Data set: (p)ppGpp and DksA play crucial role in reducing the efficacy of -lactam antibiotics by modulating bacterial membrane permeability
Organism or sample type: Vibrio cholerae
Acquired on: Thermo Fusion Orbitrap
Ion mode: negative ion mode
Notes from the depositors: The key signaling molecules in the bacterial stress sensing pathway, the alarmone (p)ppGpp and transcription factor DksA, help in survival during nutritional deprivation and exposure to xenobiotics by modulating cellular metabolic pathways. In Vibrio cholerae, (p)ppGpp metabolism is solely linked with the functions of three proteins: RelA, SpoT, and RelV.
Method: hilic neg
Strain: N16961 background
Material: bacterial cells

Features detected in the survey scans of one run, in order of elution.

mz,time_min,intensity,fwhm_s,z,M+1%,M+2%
454.9100,3.33,1.4e4,39,-,-,-
640.7311,3.33,7.0e3,16,-,-,-
794.9267,3.33,6.7e3,32,-,-,-
108.0212,3.33,5.8e3,19,-,-,-
201.8020,3.33,5.8e3,21,-,-,-
424.9676,3.36,3.3e4,43,-,-,-
103.0399,3.36,1.5e4,11,-,-,-
267.1146,3.36,1.2e4,16,-,-,-
377.9863,3.36,8.6e3,44,-,-,-
222.0633,3.36,8.0e3,34,-,-,-
190.0370,3.36,5.8e3,37,-,-,-
368.0251,3.39,1.9e4,50,-,-,-
267.0333,3.39,1.2e4,11,-,-,-
532.9735,3.39,6.7e3,37,-,-,-
326.0357,3.39,6.5e3,39,-,-,-
159.1025,3.39,6.5e3,97,-,-,-
261.8928,3.39,5.3e3,23,-,-,-
438.9832,3.42,2.2e4,50,-,-,-
304.0476,3.42,2.1e4,48,-,-,-
357.2145,3.42,1.1e4,7,-,-,-
222.9680,3.42,6.8e3,35,-,-,-
342.0032,3.42,6.1e3,37,-,-,-
733.0021,3.42,5.0e3,27,-,-,-
200.0565,3.45,4.7e4,43,-,-,-
152.9957,3.45,3.4e4,11,-,-,-
331.0727,3.45,1.8e4,44,-,-,-
361.0091,3.45,6.7e3,46,-,-,-
348.9253,3.45,6.4e3,108,-,-,-
267.1261,3.48,1.7e4,21,-,-,-
649.0581,3.48,9.4e3,43,-,-,-
108.0209,3.48,5.8e3,18,-,-,-
893.0931,3.48,5.6e3,16,-,-,-
171.0063,3.48,5.6e3,32,-,-,-
353.0333,3.51,1.4e4,44,-,-,-
662.9866,3.51,1.3e4,28,-,-,-
346.9998,3.51,9.8e3,41,-,-,-
588.0600,3.51,5.9e3,14,-,-,-
136.9967,3.51,4.9e3,21,-,-,-
178.0370,3.54,9.4e3,23,-,-,-
200.1737,3.54,5.7e3,23,-,-,-
